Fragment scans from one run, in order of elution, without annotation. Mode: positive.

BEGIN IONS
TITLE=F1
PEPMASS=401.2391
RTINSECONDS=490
81.0694 29
95.0873 25
97.0987 20
107.0865 43
109.1014 17
119.0820 17
121.1004 19
123.0802 30
123.1134 23
135.1184 18
151.0764 25
159.1150 21
163.1103 44
163.1435 20
173.1344 20
179.0735 35
181.1232 18
191.1416 19
199.1382 17
241.1944 22
269.1848 41
287.2003 100
297.1832 36
315.1932 84
316.1966 24
333.2043 81
334.2082 17
347.2227 20
END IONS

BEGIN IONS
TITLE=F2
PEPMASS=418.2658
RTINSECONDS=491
81.0672 20
95.0865 11
107.0868 18
121.1042 9
123.0841 17
123.1192 11
137.1354 14
163.1105 22
173.1303 10
179.0677 15
181.1210 14
197.0802 11
199.1338 35
237.1099 10
269.1868 26
287.1945 43
288.2100 10
297.1821 20
305.2125 14
315.1968 77
315.2700 13
316.2018 21
329.2090 9
333.2047 100
334.2075 20
347.2236 24
351.2122 20
365.2228 21
END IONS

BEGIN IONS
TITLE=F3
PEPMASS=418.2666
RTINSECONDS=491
107.0841 19
121.1001 13
123.0788 10
137.1333 10
151.0739 11
159.1125 9
179.0680 15
181.1234 13
195.1033 9
197.0781 17
199.1296 21
241.1985 12
251.1836 12
269.1482 9
269.1945 13
287.1966 49
297.1833 12
298.2004 9
305.2153 17
315.1942 67
316.2010 15
329.2046 12
333.2077 100
334.2075 32
347.2245 21
351.2187 22
365.2322 18
365.2862 11
END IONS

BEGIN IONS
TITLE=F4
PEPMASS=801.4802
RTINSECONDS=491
151.0926 2
197.0748 3
290.9372 2
307.8117 2
309.0912 2
315.1939 2
323.2232 2
333.2135 13
334.1984 4
347.2104 3
351.2150 21
352.2140 6
353.2079 2
365.2297 14
366.2207 3
367.2336 4
383.2433 31
383.3369 4
384.1853 3
384.2447 6
385.3117 2
386.2390 3
397.2230 2
401.2539 100
402.2547 29
403.2658 3
650.8467 3
END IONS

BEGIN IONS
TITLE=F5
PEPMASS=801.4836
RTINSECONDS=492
309.0973 4
325.1469 4
333.2079 17
333.2593 6
347.2299 3
351.2171 23
352.2321 3
365.2369 11
366.2226 3
367.2357 5
383.1884 5
383.2415 27
383.3371 3
384.2426 10
401.2534 100
402.2575 28
403.2548 6
END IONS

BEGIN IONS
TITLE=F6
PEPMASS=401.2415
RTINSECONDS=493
81.0689 32
95.0858 23
105.0695 21
107.0863 61
111.0819 24
119.0858 22
121.1014 30
123.0795 37
123.1145 27
133.1008 23
135.1156 29
147.1170 25
151.0743 49
151.1084 25
163.1094 33
163.1449 30
179.0706 35
241.1946 22
269.1889 54
270.1960 23
287.2018 100
288.2048 35
297.1843 55
305.2116 28
315.1971 90
333.2054 97
334.2114 25
347.2180 27
END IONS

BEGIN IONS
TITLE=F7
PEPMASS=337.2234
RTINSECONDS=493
69.0690 25
81.0691 48
83.0833 21
93.0695 100
95.0868 48
99.0781 20
105.0696 28
107.0843 62
109.0986 31
119.0842 33
121.0991 40
123.0807 22
123.1183 25
133.1018 34
135.1173 39
145.1002 18
147.0782 19
147.1151 80
149.1310 25
159.1173 28
161.1278 19
165.1254 18
175.1439 20
185.1312 27
199.1600 30
241.1944 51
287.2022 19
319.2300 27
END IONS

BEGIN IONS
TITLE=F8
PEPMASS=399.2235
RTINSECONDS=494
81.0696 35
93.0729 27
95.0867 23
97.0999 23
105.0693 28
107.0843 99
121.0639 24
121.1016 42
123.0812 39
123.1172 100
125.0968 50
133.0993 37
135.1177 22
143.1098 31
147.1152 29
151.0723 37
151.1115 31
169.1200 40
179.0726 36
209.1198 21
241.1953 26
269.1898 24
285.1939 25
287.1977 79
297.1872 29
313.1846 26
315.1942 83
333.2075 82
END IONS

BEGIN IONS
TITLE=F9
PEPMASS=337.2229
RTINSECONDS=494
69.0674 19
79.0552 20
81.0703 32
93.0697 100
95.0858 46
97.0650 20
105.0703 23
107.0855 37
109.1010 18
119.0860 27
121.1037 42
123.0832 16
131.0862 18
133.1019 37
135.1143 39
145.1022 26
147.1161 75
149.1313 32
159.1162 34
165.1277 17
173.1319 23
175.1147 17
185.1324 33
199.1446 20
201.1554 16
241.1957 37
287.2007 21
319.2271 28
END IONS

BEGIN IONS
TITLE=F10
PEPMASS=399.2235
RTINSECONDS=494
81.0700 26
93.0683 27
95.0855 18
97.1020 17
107.0870 100
119.0860 16
121.0647 27
121.0996 16
123.0792 22
123.1170 73
125.0950 79
133.0997 36
135.0809 19
143.1059 35
147.1148 17
151.0761 16
151.1091 29
163.1136 18
169.1158 25
245.1554 15
285.1850 25
287.1977 22
297.1791 16
303.1959 20
313.1794 20
315.2013 22
331.1881 22
333.2014 20
END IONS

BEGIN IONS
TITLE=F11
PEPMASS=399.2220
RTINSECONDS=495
81.0699 27
93.0694 32
95.0844 21
97.0995 21
107.0857 93
108.0872 15
111.0790 13
121.0658 15
121.0990 15
123.0795 20
123.1164 88
125.0953 100
133.1038 19
143.1084 56
147.1194 21
151.0742 17
151.1150 18
159.1207 14
169.1219 33
179.0709 15
181.0852 14
285.1797 24
287.1965 25
303.1937 18
313.1784 22
315.1978 14
331.1950 16
333.2067 18
END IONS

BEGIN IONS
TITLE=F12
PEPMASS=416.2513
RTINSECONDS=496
97.1011 17
107.0860 33
119.0823 4
121.0993 6
123.0801 7
123.1170 22
125.0956 100
135.1103 5
143.1057 93
144.1123 10
151.1094 6
155.1094 5
161.0926 6
165.1219 5
167.0711 6
169.1230 11
181.0874 8
205.1236 6
207.0977 12
285.1820 10
291.1589 6
303.1930 5
313.1813 8
315.1976 6
331.1868 5
333.2074 7
345.2030 7
365.2293 6
END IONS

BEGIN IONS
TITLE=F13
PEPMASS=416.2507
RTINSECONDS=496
81.0693 11
95.0880 5
97.1020 16
99.0806 6
107.0860 37
123.1161 16
125.0969 100
143.1073 95
144.1129 11
151.1158 5
161.0937 8
163.1091 6
165.1221 5
169.1257 6
207.0950 11
207.1328 6
227.1374 7
239.1198 6
285.1836 13
295.1752 6
297.1816 6
303.1923 9
313.1697 7
315.1915 5
321.1967 5
331.1916 7
333.2036 7
345.2140 7
END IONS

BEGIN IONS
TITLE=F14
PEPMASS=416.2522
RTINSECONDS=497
81.0714 10
97.1014 15
107.0846 23
119.0864 7
123.1168 11
125.0961 94
126.1036 5
137.1313 5
143.1053 100
144.1144 10
151.0715 4
161.0941 5
169.1229 8
179.1092 6
181.0882 8
207.1026 8
221.1201 4
273.1521 7
285.1935 4
287.2043 5
303.2031 7
313.1728 5
331.1862 6
332.2082 4
345.1921 5
345.2457 4
349.1831 4
363.2157 4
END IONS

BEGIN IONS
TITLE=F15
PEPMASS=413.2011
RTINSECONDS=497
81.0694 15
83.0880 15
93.0731 11
95.0472 10
97.0632 11
97.1001 25
107.0852 23
111.0789 25
119.0804 11
121.0624 15
125.0961 100
135.0836 9
139.0765 65
143.1072 69
157.0856 78
163.1127 10
165.0873 9
179.1031 15
189.0911 9
205.1214 10
207.0963 31
225.1159 11
273.1460 9
291.1559 13
313.1761 21
319.1833 10
327.1591 10
331.1828 10
END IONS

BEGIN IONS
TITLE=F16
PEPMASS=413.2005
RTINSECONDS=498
81.0703 14
83.0847 11
93.0698 10
95.0500 10
97.1024 10
107.0861 20
111.0797 27
117.0667 9
119.0930 14
123.1196 11
125.0956 59
137.0964 10
139.0744 51
143.1075 100
147.0803 9
151.1109 10
157.0859 84
163.1112 10
165.0919 15
179.1110 15
181.0834 18
207.1053 16
208.1030 11
215.0964 13
313.1851 9
331.1931 11
345.1992 12
347.1847 10
END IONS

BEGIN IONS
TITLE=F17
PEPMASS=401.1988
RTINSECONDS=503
81.0690 9
91.0551 3
93.0690 7
99.0807 3
107.0848 46
108.0901 5
109.0975 6
123.0767 4
123.1167 100
124.1215 8
125.0968 6
133.1003 5
151.1095 22
163.1149 3
165.0806 4
169.1207 38
170.1291 7
199.1405 3
209.1171 6
269.1501 9
279.1619 6
287.1734 5
297.1452 3
305.2086 3
315.1874 7
319.1882 7
333.1714 5
347.1837 4
END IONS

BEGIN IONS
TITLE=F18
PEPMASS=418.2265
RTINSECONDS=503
81.0749 4
93.0744 4
107.0844 46
108.0900 5
109.1008 5
123.0836 9
123.1163 100
124.1194 8
125.0929 5
133.0996 6
143.1039 5
151.1109 27
169.1219 92
170.1249 13
269.1541 4
271.1580 4
279.1548 5
287.1628 4
291.1561 4
297.1452 4
301.1884 4
315.1637 10
319.1880 10
329.1705 7
333.1678 5
333.2020 5
347.1896 4
365.1844 8
END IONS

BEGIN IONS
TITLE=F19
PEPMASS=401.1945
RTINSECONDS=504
81.0696 8
93.0700 8
97.0613 7
107.0855 79
108.0870 9
109.0978 15
123.0773 6
123.1157 100
124.1192 14
125.0940 15
133.0972 12
141.0900 6
143.1049 6
145.1024 8
151.1115 27
163.1100 6
169.1215 52
173.1382 8
229.1187 6
279.1444 7
287.1629 7
297.1494 6
305.2050 6
315.1971 10
320.2253 6
329.1662 7
333.2007 9
347.2182 9
END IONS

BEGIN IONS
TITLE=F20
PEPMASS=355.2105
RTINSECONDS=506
79.0518 16
81.0665 19
83.0837 10
93.0709 21
95.0846 40
107.0851 50
109.1004 16
119.0826 20
121.0987 19
123.0797 22
123.1169 100
133.1012 25
145.1000 14
147.1135 16
149.1014 10
151.0740 12
151.1096 17
159.1135 15
169.1264 14
171.1181 14
173.1275 12
177.1212 14
199.1500 10
229.1551 10
255.1747 13
255.2100 15
301.2115 13
303.1966 18
END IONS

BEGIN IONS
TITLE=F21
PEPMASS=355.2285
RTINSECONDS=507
81.0691 25
83.0863 17
93.0684 42
95.0877 25
105.0697 15
107.0860 90
109.1013 23
119.0862 24
121.1016 26
123.1158 100
131.0846 15
133.0995 20
135.1165 13
145.1127 14
149.1320 13
151.1064 38
159.1149 22
161.1300 15
163.1429 13
169.1224 35
175.1073 14
175.1509 14
185.1316 20
199.1470 17
231.1335 16
255.2086 13
301.2108 21
319.2212 14
END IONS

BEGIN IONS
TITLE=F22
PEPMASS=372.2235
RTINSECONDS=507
93.0714 4
95.0458 8
106.0689 4
107.0843 50
108.0908 4
109.1013 5
111.0827 6
121.1024 5
123.0804 7
123.1160 100
124.1217 12
133.1060 9
147.1357 5
150.1915 5
151.1103 29
152.1126 7
169.1212 84
170.1277 11
171.1194 5
221.1476 4
261.1463 9
273.1837 7
283.1862 4
301.1826 11
301.2484 7
317.1815 8
319.1895 6
335.1696 5
END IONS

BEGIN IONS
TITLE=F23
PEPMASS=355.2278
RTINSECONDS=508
67.0544 10
81.0691 20
93.0709 27
95.0856 33
105.0677 12
107.0849 68
109.1001 33
111.0804 11
119.0860 15
121.1007 19
123.0799 17
123.1175 100
124.1198 10
131.0849 15
133.1007 17
135.1159 22
137.0959 10
145.0997 15
147.1158 15
151.1119 15
159.1234 10
161.1283 13
169.1190 27
173.1255 12
231.1371 10
245.1494 10
301.2143 19
319.2247 11
END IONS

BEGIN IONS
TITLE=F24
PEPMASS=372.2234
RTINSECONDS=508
81.0707 5
93.0704 8
95.0876 6
107.0848 50
108.0902 5
111.0793 4
119.0850 5
123.0766 6
123.1169 100
124.1205 8
133.0994 8
151.1159 31
167.1194 5
169.1228 85
170.1243 13
203.1163 4
233.1471 5
247.1496 4
255.1707 4
261.1535 4
271.2387 4
273.1815 14
274.2290 4
283.1658 12
301.1781 22
303.1805 4
317.1818 4
319.1920 10
END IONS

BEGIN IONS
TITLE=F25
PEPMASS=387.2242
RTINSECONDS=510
81.0698 15
93.0723 10
107.0878 35
109.1020 10
121.0640 14
121.1005 9
123.1178 58
133.1018 9
135.0806 8
137.0974 10
147.1165 11
151.1109 24
163.0750 12
169.1214 100
171.1331 9
175.1394 8
179.1037 10
201.1218 8
213.1107 11
269.1913 12
287.2080 9
289.1762 9
289.2303 11
299.1891 9
315.1958 19
317.2020 12
333.2058 23
334.2106 8
END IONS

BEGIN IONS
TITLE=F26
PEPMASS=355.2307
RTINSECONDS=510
81.0691 17
83.0867 9
93.0719 16
95.0850 29
105.0708 10
107.0861 66
108.0891 12
109.1006 31
119.0849 12
121.1011 15
123.1165 100
124.1199 9
133.1005 20
135.1116 11
147.1159 16
149.1321 8
151.1108 26
159.1162 12
163.1452 9
169.1220 27
171.1170 13
173.1322 11
175.1454 9
199.1471 12
231.1388 9
245.1527 9
301.2138 21
319.2264 10
END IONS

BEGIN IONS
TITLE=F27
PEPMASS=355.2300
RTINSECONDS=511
79.0543 9
81.0685 27
93.0694 22
95.0867 30
105.0736 15
107.0858 65
109.1023 31
119.0835 23
121.0983 22
123.0823 10
123.1163 100
124.1192 12
131.0861 11
133.1010 23
135.1165 10
145.0987 11
147.1151 26
149.1269 10
151.1122 35
163.1464 10
169.1220 32
173.1342 11
185.1329 10
199.1439 10
231.1374 13
233.1489 10
301.2123 16
319.2262 16
END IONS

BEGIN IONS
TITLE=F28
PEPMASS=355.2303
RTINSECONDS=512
81.0676 27
83.0839 15
93.0703 26
95.0859 25
105.0707 14
107.0851 83
108.0884 16
109.1008 20
119.0859 21
121.1022 30
123.0782 12
123.1165 100
133.1020 25
135.1173 16
145.1022 15
147.1177 23
149.1312 20
151.1099 30
159.1164 15
163.1496 17
165.1257 13
169.1234 26
171.1165 12
173.1327 11
185.1304 15
199.1484 17
301.2059 19
319.2148 11
END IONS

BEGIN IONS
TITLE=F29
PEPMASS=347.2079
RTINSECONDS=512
81.0703 25
93.0707 37
95.0855 62
109.0634 20
109.1007 27
119.0822 27
121.1013 41
123.0807 21
123.1182 23
131.0845 20
133.1009 30
135.1146 56
145.1049 32
147.1195 28
151.0764 100
159.1156 24
163.1132 27
165.0915 31
173.1332 37
177.0896 30
177.1272 21
191.1059 31
217.1193 20
241.1993 20
269.1931 30
287.2009 66
288.2052 21
315.1963 31
END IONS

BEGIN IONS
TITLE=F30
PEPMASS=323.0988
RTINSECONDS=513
83.0508 2
107.0883 4
109.1020 3
111.0448 5
117.0316 2
121.1003 3
137.0555 4
145.0296 30
146.0356 2
163.0419 3
177.0545 100
178.0590 10
END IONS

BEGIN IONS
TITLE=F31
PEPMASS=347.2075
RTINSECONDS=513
81.0695 37
93.0692 40
95.0860 50
107.0847 42
109.1022 22
121.1019 29
123.0792 19
123.1174 24
131.0868 17
133.1005 28
135.0787 30
135.1146 42
145.0970 28
147.1161 34
151.0755 100
159.1187 21
161.0979 23
163.1104 20
165.0916 25
173.1333 30
175.1095 17
177.0891 29
191.1058 27
269.1899 33
287.1989 61
297.1848 22
315.1930 31
329.2081 21
END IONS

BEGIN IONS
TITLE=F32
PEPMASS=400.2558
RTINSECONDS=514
93.0705 10
95.0865 9
107.0864 9
123.1180 11
133.1019 7
135.0820 10
135.1169 23
147.1163 11
149.1312 7
151.0732 7
163.1492 8
191.1091 8
195.1024 8
241.1987 12
245.1509 7
251.1807 7
269.1914 19
273.1549 12
287.2003 38
297.1844 17
301.2171 12
311.2029 7
315.1931 61
316.1967 16
329.2150 26
330.2097 8
347.2204 100
348.2275 28
END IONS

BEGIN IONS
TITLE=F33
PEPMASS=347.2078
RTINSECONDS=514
81.0701 42
93.0688 40
95.0850 59
105.0706 28
107.0844 50
109.0640 28
109.1003 27
119.0871 28
121.1003 43
123.1153 23
131.0861 23
133.1011 50
135.0781 22
135.1167 44
147.1178 29
151.0744 100
159.1150 28
161.0949 32
165.0911 38
173.1327 37
179.1055 22
191.1045 31
241.1970 24
251.1776 25
269.1896 37
287.2011 67
297.1823 37
315.1944 41
END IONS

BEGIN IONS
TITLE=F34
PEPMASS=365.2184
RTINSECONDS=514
79.0541 29
81.0703 35
93.0697 62
95.0862 45
105.0694 28
107.0859 54
109.1016 39
119.0851 32
121.1011 57
133.1012 51
135.0787 28
135.1165 74
147.1169 32
149.0950 31
151.0755 27
159.1172 27
161.0961 34
173.1318 47
185.1335 25
213.1287 34
241.1930 50
251.1772 29
269.1909 68
273.1476 25
287.1991 100
297.1834 38
315.1944 76
347.2225 35
END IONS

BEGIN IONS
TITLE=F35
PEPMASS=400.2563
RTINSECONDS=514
93.0701 7
95.0845 8
107.0853 17
109.1039 8
123.1170 8
133.1010 12
135.1163 18
147.1187 7
151.0722 12
173.1342 7
195.1019 11
241.1915 12
251.1774 8
269.1873 22
270.1911 6
273.1472 13
287.2010 36
288.2046 8
297.1809 19
298.1862 6
301.2137 7
315.1945 67
316.1961 17
329.2088 30
330.2136 11
333.2040 16
347.2199 100
348.2216 20
END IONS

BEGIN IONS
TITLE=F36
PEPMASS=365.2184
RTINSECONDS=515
81.0694 39
93.0693 58
95.0859 39
107.0846 71
109.1004 37
119.0857 34
121.1013 62
123.1150 28
133.1011 58
135.0820 45
135.1162 89
145.1014 26
147.1171 42
151.0751 38
159.1153 39
161.0966 32
173.1312 56
185.1316 37
191.1081 29
213.1282 42
241.1958 50
251.1774 39
269.1879 70
273.1483 28
287.2002 100
297.1826 44
315.1958 84
347.2191 56
END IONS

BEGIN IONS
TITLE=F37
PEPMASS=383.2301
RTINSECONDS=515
93.0698 20
95.0851 21
97.0640 16
107.0863 37
119.0875 16
121.1027 16
123.0817 16
123.1178 20
133.0999 19
135.1181 16
149.0995 14
151.0758 19
159.1169 16
161.1296 13
165.0889 20
173.1335 24
191.1032 17
201.1260 16
219.1419 14
241.1906 16
269.1945 34
287.1994 49
289.2098 14
297.1905 33
315.1944 100
316.1971 14
333.2085 33
347.2206 23
END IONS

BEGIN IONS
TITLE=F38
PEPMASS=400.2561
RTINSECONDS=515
81.0684 10
93.0709 11
107.0850 20
109.1011 9
121.1016 12
123.1186 10
133.1006 13
135.1174 24
147.1178 8
151.0733 12
173.1324 8
193.1234 8
195.1001 8
241.1980 12
251.1810 14
269.1898 26
270.1912 8
273.1495 13
287.1983 54
288.2017 11
297.1869 17
315.1950 84
316.1980 18
329.2076 29
330.2112 10
333.2080 17
347.2193 100
348.2249 23
END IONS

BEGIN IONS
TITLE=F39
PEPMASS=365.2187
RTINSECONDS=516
81.0690 38
93.0701 39
95.0867 35
105.0694 24
107.0854 64
109.1014 33
121.1002 55
123.1157 30
131.0849 24
133.1002 48
135.0816 25
135.1165 74
145.1012 31
147.1164 32
151.0764 32
161.0960 32
165.0925 24
173.1329 56
185.1324 30
191.1050 27
213.1294 30
241.1951 52
251.1800 35
269.1882 56
287.2010 94
297.1813 46
315.1942 100
347.2205 39
END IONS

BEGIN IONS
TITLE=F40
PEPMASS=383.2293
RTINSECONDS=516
81.0694 16
93.0708 13
95.0857 22
97.0629 16
107.0850 34
121.1021 18
123.0800 27
123.1170 27
131.0830 15
133.1010 13
135.1163 19
145.1055 13
147.1180 14
151.0765 39
161.1304 12
163.1082 12
165.0905 16
173.1315 22
189.1201 13
251.1777 16
269.1885 36
287.1992 53
288.2016 13
297.1871 35
315.1927 100
316.2032 27
333.2042 28
347.2178 25
END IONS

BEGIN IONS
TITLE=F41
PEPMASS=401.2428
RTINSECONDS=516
81.0707 10
95.0847 13
107.0845 27
109.0658 8
119.0862 9
121.1032 11
123.1160 13
133.1012 14
135.1162 21
151.0763 9
173.1336 13
179.0723 10
193.1174 9
241.1945 15
251.1829 13
269.1855 36
273.1424 9
287.1995 43
288.2003 9
297.1840 27
305.2024 9
315.1937 92
316.1973 20
319.2145 8
329.2085 33
333.2031 29
347.2202 100
348.2192 25
END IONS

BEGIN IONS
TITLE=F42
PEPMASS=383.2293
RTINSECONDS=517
81.0688 13
93.0685 14
95.0859 19
107.0863 39
109.0638 14
121.1021 23
123.0809 16
123.1161 21
133.1018 19
135.1151 18
145.1010 18
147.1169 25
151.0751 30
151.1092 13
165.0901 15
171.1141 13
173.1328 26
241.1927 16
251.1786 15
269.1868 34
287.1998 41
288.2061 12
289.2103 18
297.1852 39
315.1950 100
316.1986 25
333.2019 21
347.2205 33
END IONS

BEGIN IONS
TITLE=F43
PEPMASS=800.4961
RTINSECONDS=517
347.2209 10
348.2194 4
351.2178 3
365.2312 17
366.2320 6
383.2413 17
384.2529 3
400.2699 6
401.2525 100
402.2566 21
403.2568 4
418.2825 20
419.2809 5
END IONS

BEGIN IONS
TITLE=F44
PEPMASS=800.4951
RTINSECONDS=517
347.2224 12
348.2278 2
351.2214 4
365.2296 14
366.2337 4
383.2418 18
384.2408 3
400.2699 4
401.2533 100
402.2557 22
403.2773 3
418.2764 18
419.2839 6
END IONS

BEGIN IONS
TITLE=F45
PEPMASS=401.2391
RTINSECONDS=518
93.0700 8
95.0852 10
107.0840 22
121.1017 7
123.0804 9
123.1155 19
133.1004 8
135.1175 12
147.1174 9
151.0748 16
159.1152 9
163.1127 9
169.1244 7
173.1319 9
193.1243 9
251.1794 7
269.1906 20
279.1715 9
287.2016 44
288.2093 9
297.1854 22
298.1867 7
315.1939 100
316.1966 25
329.2081 14
333.2046 24
347.2185 60
348.2259 22
END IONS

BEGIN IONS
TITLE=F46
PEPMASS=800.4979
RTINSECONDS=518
347.2195 10
348.2199 3
351.2148 4
365.2311 17
366.2239 3
383.2398 25
384.2508 5
400.2632 5
401.2527 100
402.2568 24
403.2520 4
418.2795 23
419.2872 5
END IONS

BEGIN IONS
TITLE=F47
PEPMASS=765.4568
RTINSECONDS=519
97.0644 2
289.1817 2
307.1926 5
315.1928 9
329.2093 6
333.2065 4
347.2206 100
348.2249 21
349.2167 6
351.2117 3
365.2326 27
366.2379 7
367.2104 2
383.2389 18
384.2452 4
401.2386 3
END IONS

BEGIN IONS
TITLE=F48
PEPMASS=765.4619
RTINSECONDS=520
97.0634 3
307.1863 9
315.1923 7
329.2114 2
333.1981 3
347.2202 100
348.2255 23
349.2213 5
365.2318 29
366.2388 8
367.2093 4
367.2408 4
368.2218 2
383.2399 15
384.2433 5
401.2536 5
END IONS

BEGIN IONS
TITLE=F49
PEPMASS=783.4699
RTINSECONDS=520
195.1414 2
246.8268 3
251.1617 3
259.1855 2
307.1916 7
315.1940 8
333.2009 9
334.2190 3
347.2189 100
348.2259 19
349.2227 7
349.2995 3
365.2350 60
366.2345 14
367.2153 8
369.2199 3
371.2477 3
383.2434 52
384.2430 12
385.2391 5
399.2687 3
400.2661 3
401.2554 24
402.2569 8
416.3690 3
418.2842 3
424.3220 3
724.1979 3
END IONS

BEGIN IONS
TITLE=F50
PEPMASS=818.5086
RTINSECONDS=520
347.2148 4
365.2276 16
366.2332 3
383.2461 16
384.2501 6
385.2110 2
399.2353 5
401.2526 100
402.2561 19
403.2618 3
418.2777 32
418.4018 2
419.2832 8
END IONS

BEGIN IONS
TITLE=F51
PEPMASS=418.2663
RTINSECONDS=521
81.0699 9
95.0859 9
107.0843 34
121.1016 12
135.0799 9
151.0755 25
173.1328 16
179.0687 11
179.1067 15
183.1048 10
191.1419 12
197.0827 10
241.1945 10
251.1849 12
269.1917 24
287.2001 58
288.2044 15
297.1857 22
301.2066 10
305.2138 26
315.1912 96
316.1962 24
319.2253 10
333.2052 100
334.2116 28
347.2177 62
348.2227 12
365.2292 42
END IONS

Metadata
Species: Eremophila grandiflora
Instrument: micrOTOF-Q II
This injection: material: leaf extract; setting: eremean; phylogenetic clade: h11
Dataset: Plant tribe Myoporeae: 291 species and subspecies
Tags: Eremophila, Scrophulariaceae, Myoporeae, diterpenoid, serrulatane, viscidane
